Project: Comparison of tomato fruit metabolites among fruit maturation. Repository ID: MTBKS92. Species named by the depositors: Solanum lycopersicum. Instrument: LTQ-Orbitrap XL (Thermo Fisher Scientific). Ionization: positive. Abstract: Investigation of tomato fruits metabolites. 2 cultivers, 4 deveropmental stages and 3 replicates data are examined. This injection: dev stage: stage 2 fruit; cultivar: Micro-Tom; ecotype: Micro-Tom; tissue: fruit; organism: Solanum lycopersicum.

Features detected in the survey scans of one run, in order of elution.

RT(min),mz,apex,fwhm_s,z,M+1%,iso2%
20.32,736.810,4.8e4,11,2,75,-
20.32,666.784,4.8e4,10,-,-,-
20.32,922.076,4.0e4,7,3,154,-
20.32,854.719,4.0e4,8,-,-,-
20.35,553.773,3.4e5,11,2,48,-
20.35,830.453,2.3e5,18,1,48,-
20.35,656.781,2.2e5,11,2,69,-
20.35,441.508,1.6e5,11,3,61,-
20.35,846.734,1.1e5,6,3,106,-
20.35,487.751,1.0e5,10,2,79,-
20.35,473.754,9.8e4,10,-,-,-
20.35,852.410,9.8e4,6,3,91,-
20.35,868.057,7.5e4,7,-,-,-
20.35,668.400,6.3e4,18,1,38,-
20.35,864.370,5.9e4,6,3,111,-
20.35,653.777,5.7e4,15,2,70,-
20.35,868.391,4.0e4,8,-,-,-
20.37,554.781,2.0e5,13,2,61,-
20.37,643.289,5.8e4,11,2,46,-
20.43,533.283,2.8e5,10,2,62,-
20.43,1284.606,8.2e4,8,2,182,-
20.43,857.409,7.5e4,7,-,-,-
20.43,430.332,6.5e4,11,-,-,-
20.43,863.752,6.5e4,11,-,-,-
20.43,862.748,6.1e4,8,3,104,-
20.43,1048.533,6.1e4,11,-,-,-
20.43,198.715,4.8e4,11,-,-,-
20.45,563.294,2.8e5,11,2,62,-
20.45,451.123,1.0e5,11,-,-,-
20.45,388.175,8.7e4,11,-,-,-
20.45,661.803,8.6e4,8,2,60,-
20.45,828.438,8.2e4,11,1,40,-
20.45,534.284,5.1e4,10,-,-,-
20.45,685.793,3.8e4,8,-,-,-
20.48,650.812,1.7e5,10,2,55,-
20.48,677.267,1.3e5,10,2,131,-
20.48,446.859,1.3e5,8,3,84,-
20.48,873.089,1.2e5,6,3,132,-
20.48,672.794,1.2e5,8,2,64,-
20.48,1301.119,9.0e4,6,1,43,-
20.48,452.183,8.5e4,8,3,99,-
20.48,692.788,6.9e4,8,2,52,-
20.48,867.748,6.8e4,8,-,-,-
20.48,649.219,6.0e4,8,-,-,-
20.48,235.184,4.9e4,14,-,-,-
20.51,994.522,3.1e5,8,1,51,19
20.51,568.239,2.9e5,10,1,30,-
20.51,685.197,1.7e5,10,1,36,-
20.51,209.117,1.5e5,10,-,-,-
20.51,549.296,9.6e4,8,2,63,-
20.51,731.328,8.1e4,8,2,81,-
20.51,551.212,7.6e4,10,-,-,-
20.51,343.102,4.2e4,8,-,-,-
20.53,496.239,5.9e4,8,-,-,-
20.53,841.351,5.6e4,6,-,-,-
20.53,479.118,5.3e4,6,-,-,-
20.53,839.335,4.6e4,8,-,-,-
20.53,864.086,3.9e4,10,-,-,-
20.56,655.803,1.3e5,6,-,-,-
20.56,671.268,1.3e5,6,1,62,-
20.56,686.788,8.9e4,9,-,-,-
20.56,626.244,5.8e4,8,-,-,-
20.59,1289.119,3.2e5,6,1,42,-
20.59,918.506,2.4e5,10,1,53,-
20.59,671.770,2.0e5,7,-,-,-
20.59,859.086,1.7e5,6,3,150,-
20.59,416.738,1.2e5,6,-,-,-
20.59,875.068,1.1e5,6,-,-,-
20.59,1286.113,1.1e5,16,1,41,-
20.59,666.794,1.1e5,7,-,-,-
20.59,1286.618,8.0e4,9,-,-,-
20.59,198.712,7.8e4,17,-,-,-
20.59,443.194,7.6e4,7,-,-,-
20.59,578.270,6.9e4,16,-,-,-
20.59,457.207,5.6e4,14,-,-,-
20.59,857.745,5.5e4,6,-,-,-
20.61,654.785,3.5e5,10,-,-,-
20.61,570.287,3.0e5,23,2,41,-
20.61,865.044,2.5e5,24,-,-,-
20.61,1277.615,1.5e5,7,-,-,-
20.61,198.716,1.3e5,14,-,-,-
20.61,644.357,1.2e5,23,-,-,-
20.61,142.235,1.2e5,6,-,-,-
20.61,578.301,1.1e5,14,-,-,-
20.61,862.064,1.0e5,11,-,-,-
20.61,1276.612,8.3e4,7,3,188,-
20.61,223.060,6.6e4,24,-,-,-
20.61,487.140,6.6e4,10,-,-,-
20.61,626.279,4.8e4,39,-,-,-
20.63,677.783,3.3e5,24,2,80,-
20.63,900.495,3.0e5,9,1,49,-
20.63,814.510,1.7e5,17,-,-,-
20.63,189.734,1.6e5,21,-,-,-
20.63,866.381,1.6e5,15,-,-,-
20.63,578.285,1.4e5,10,2,72,-
20.63,686.271,1.3e5,24,-,-,-
20.63,645.294,1.2e5,17,-,-,-
20.63,578.198,1.2e5,13,-,-,-
20.63,814.401,1.2e5,10,-,-,-
20.63,754.423,1.1e5,18,-,-,-
